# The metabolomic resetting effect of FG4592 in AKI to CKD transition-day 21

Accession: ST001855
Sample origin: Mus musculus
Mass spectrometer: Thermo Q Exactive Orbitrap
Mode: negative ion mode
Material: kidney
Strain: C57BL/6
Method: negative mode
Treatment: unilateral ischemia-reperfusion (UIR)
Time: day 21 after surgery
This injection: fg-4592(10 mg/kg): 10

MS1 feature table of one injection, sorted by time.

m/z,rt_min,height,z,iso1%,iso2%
333.113,6.38,3.5e4,-,-,-
226.119,6.38,2.6e4,-,-,-
283.083,6.39,1.8e5,1,13,-
242.943,6.39,2.6e4,-,-,-
171.011,6.41,4.9e4,-,-,-
296.100,6.42,5.1e4,-,-,-
131.034,6.43,2.4e5,-,-,-
321.156,6.43,6.8e4,-,-,-
275.024,6.43,6.0e4,-,-,-
235.101,6.43,2.6e4,-,-,-
174.022,6.44,2.5e5,-,-,-
222.026,6.44,2.4e5,-,-,-
272.884,6.44,1.5e5,-,-,-
192.911,6.44,1.1e5,-,-,-
216.124,6.44,1.0e5,-,-,-
272.151,6.44,9.9e4,-,-,-
235.953,6.44,9.9e4,-,-,-
433.114,6.44,8.2e4,-,-,-
196.903,6.44,7.2e4,-,-,-
146.965,6.44,7.1e4,-,-,-
286.912,6.44,6.3e4,-,-,-
217.029,6.44,5.5e4,-,-,-
231.931,6.44,5.3e4,-,-,-
255.881,6.44,5.1e4,-,-,-
209.934,6.44,4.7e4,-,-,-
154.946,6.44,4.6e4,-,-,-
324.946,6.44,4.5e4,-,-,-
343.995,6.44,4.1e4,-,-,-
333.897,6.44,3.9e4,-,-,-
137.890,6.44,3.9e4,-,-,-
345.964,6.44,3.8e4,-,-,-
247.963,6.44,3.5e4,-,-,-
340.188,6.44,3.4e4,-,-,-
273.884,6.44,3.4e4,-,-,-
243.124,6.44,3.3e4,-,-,-
232.924,6.44,3.2e4,-,-,-
313.931,6.44,3.2e4,-,-,-
365.002,6.44,3.2e4,-,-,-
157.930,6.44,3.1e4,-,-,-
329.988,6.44,3.0e4,-,-,-
213.088,6.44,2.9e4,-,-,-
194.045,6.44,2.8e4,-,-,-
155.864,6.44,2.8e4,-,-,-
152.045,6.44,2.7e4,-,-,-
239.104,6.44,2.7e4,-,-,-
245.139,6.44,2.6e4,-,-,-
112.984,6.45,5.6e5,-,-,-
162.055,6.45,5.3e5,-,-,-
115.919,6.45,5.2e5,-,-,-
208.934,6.45,4.4e5,-,-,-
134.046,6.45,4.4e5,-,-,-
151.025,6.45,3.8e5,-,-,-
266.020,6.45,3.6e5,-,-,-
195.905,6.45,3.2e5,1,9,-
274.094,6.45,3.0e5,1,14,-
297.958,6.45,2.8e5,-,-,-
215.032,6.45,2.2e5,-,-,-
144.065,6.45,2.0e5,-,-,-
277.083,6.45,2.0e5,-,-,-
210.931,6.45,1.8e5,-,-,-
371.998,6.45,1.7e5,-,-,-
135.893,6.45,1.6e5,-,-,-
172.957,6.45,1.5e5,-,-,-
133.013,6.45,1.5e5,-,-,-
280.956,6.45,1.5e5,-,-,-
218.103,6.45,1.4e5,-,-,-
299.955,6.45,1.4e5,-,-,-
371.135,6.45,1.2e5,-,-,-
244.038,6.45,1.2e5,-,-,-
268.018,6.45,1.2e5,-,-,-
253.968,6.45,1.2e5,-,-,-
327.991,6.45,1.2e5,-,-,-
269.015,6.45,8.8e4,-,-,-
394.162,6.45,8.2e4,-,-,-
258.135,6.45,7.4e4,-,-,-
334.134,6.45,6.4e4,-,-,-
255.991,6.45,5.7e4,-,-,-
132.899,6.45,5.6e4,-,-,-
132.922,6.45,5.6e4,-,-,-
228.124,6.45,5.5e4,-,-,-
312.013,6.45,5.5e4,-,-,-
204.069,6.45,5.3e4,-,-,-
114.933,6.45,5.1e4,-,-,-
199.097,6.45,5.1e4,-,-,-
337.089,6.45,5.0e4,-,-,-
377.086,6.45,4.7e4,-,-,-
191.019,6.45,4.7e4,-,-,-
280.974,6.45,4.6e4,-,-,-
175.060,6.45,4.5e4,-,-,-
145.013,6.45,4.3e4,-,-,-
316.890,6.45,3.5e4,-,-,-
407.066,6.45,3.3e4,-,-,-
148.918,6.45,3.2e4,-,-,-
229.108,6.45,3.2e4,-,-,-
283.011,6.45,3.1e4,-,-,-
320.117,6.45,3.0e4,-,-,-
82.953,6.45,3.0e4,-,-,-
347.960,6.45,2.9e4,-,-,-
242.051,6.45,2.8e4,-,-,-
188.100,6.45,2.8e4,-,-,-
187.060,6.45,2.6e4,-,-,-
117.054,6.48,8.3e4,-,-,-
109.039,6.48,2.9e4,-,-,-
196.025,6.48,2.8e4,-,-,-
197.081,6.48,2.8e4,-,-,-
194.066,6.48,2.7e4,-,-,-
206.082,6.49,2.6e5,1,12,-
275.104,6.49,4.4e4,-,-,-
116.070,6.50,4.8e5,-,-,-
117.018,6.50,2.5e5,-,-,-
279.102,6.50,8.5e4,-,-,-
230.997,6.50,3.0e4,-,-,-
660.240,6.50,2.9e4,-,-,-
116.927,6.51,5.7e5,-,-,-
294.085,6.51,7.9e4,-,-,-
248.078,6.51,3.4e4,-,-,-
284.056,6.51,3.1e4,-,-,-
295.130,6.51,2.8e4,-,-,-
326.111,6.52,4.4e4,-,-,-
335.125,6.52,3.2e4,-,-,-
310.087,6.54,3.1e4,-,-,-
947.493,6.54,5.0e4,-,-,-
137.023,6.55,2.7e5,-,-,-
174.986,6.55,2.1e5,1,8,-
222.077,6.55,3.8e4,-,-,-
247.028,6.55,2.7e4,-,-,-
116.927,6.55,5.5e5,-,-,-
134.046,6.55,4.3e5,-,-,-
227.997,6.55,9.6e4,-,-,-
173.990,6.55,3.8e4,-,-,-
257.969,6.55,2.7e4,-,-,-
187.905,6.55,2.6e4,-,-,-
225.124,6.56,2.6e4,-,-,-
455.098,6.57,2.4e5,1,23,-
93.033,6.57,3.8e4,-,-,-
137.023,6.57,2.9e5,-,-,-
109.003,6.57,2.2e5,-,-,-
182.081,6.57,4.5e4,-,-,-
946.992,6.57,3.8e4,-,-,-
394.057,6.58,9.2e4,-,-,-
200.986,6.58,6.8e4,-,-,-
505.060,6.58,5.5e4,-,-,-
331.061,6.58,4.9e4,-,-,-
231.077,6.58,3.6e4,-,-,-
367.038,6.58,6.6e4,-,-,-
230.013,6.59,4.1e4,-,-,-
172.829,6.59,3.6e4,-,-,-
195.113,6.61,5.7e4,-,-,-
538.289,6.61,3.2e4,-,-,-
319.140,6.61,1.0e5,-,-,-
150.041,6.61,2.6e4,-,-,-
134.046,6.62,4.0e5,-,-,-
467.189,6.62,1.0e5,1,17,-
170.832,6.62,7.2e4,-,-,-
504.119,6.62,5.4e4,1,29,-
168.835,6.62,4.3e4,-,-,-
472.181,6.62,2.6e4,-,-,-
116.927,6.62,5.9e5,-,-,-
117.018,6.62,2.5e5,-,-,-
145.086,6.62,7.0e4,-,-,-
440.170,6.62,4.0e4,-,-,-
153.054,6.62,3.9e4,-,-,-
175.097,6.63,6.3e4,-,-,-
177.055,6.63,2.6e4,-,-,-
214.108,6.65,1.6e5,1,12,-
241.976,6.65,1.2e5,-,-,-
299.071,6.65,3.4e4,-,-,-
277.066,6.65,2.8e4,-,-,-
269.061,6.66,2.7e4,-,-,-
188.038,6.66,1.1e5,1,13,-
322.133,6.66,3.0e4,-,-,-
127.050,6.67,6.8e4,-,-,-
321.095,6.67,5.1e4,-,-,-
361.151,6.67,4.9e4,-,-,-
274.112,6.67,3.7e4,-,-,-
209.056,6.67,2.7e4,-,-,-
112.984,6.68,5.4e5,-,-,-
116.070,6.68,4.9e5,-,-,-
137.023,6.68,2.9e5,-,-,-
196.025,6.68,5.8e4,-,-,-
177.902,6.69,5.6e4,-,-,-
401.157,6.69,4.0e4,-,-,-
135.044,6.70,2.0e5,-,-,-
184.097,6.70,1.8e5,-,-,-
163.039,6.70,1.7e5,-,-,-
273.073,6.70,2.9e4,-,-,-
154.062,6.70,2.8e4,-,-,-
172.097,6.71,5.9e5,1,9,-
242.049,6.71,5.6e5,1,11,6
275.961,6.72,2.9e4,-,-,-
109.003,6.73,2.6e5,-,-,-
277.958,6.74,3.3e4,-,-,-
151.025,6.75,3.1e5,-,-,-
202.083,6.75,4.9e4,-,-,-
278.107,6.75,2.6e5,1,15,-
247.028,6.77,9.5e4,-,-,-
241.038,6.77,3.2e4,-,-,-
117.018,6.78,2.7e5,-,-,-
228.124,6.78,1.6e5,-,-,-
230.997,6.78,8.1e4,-,-,-
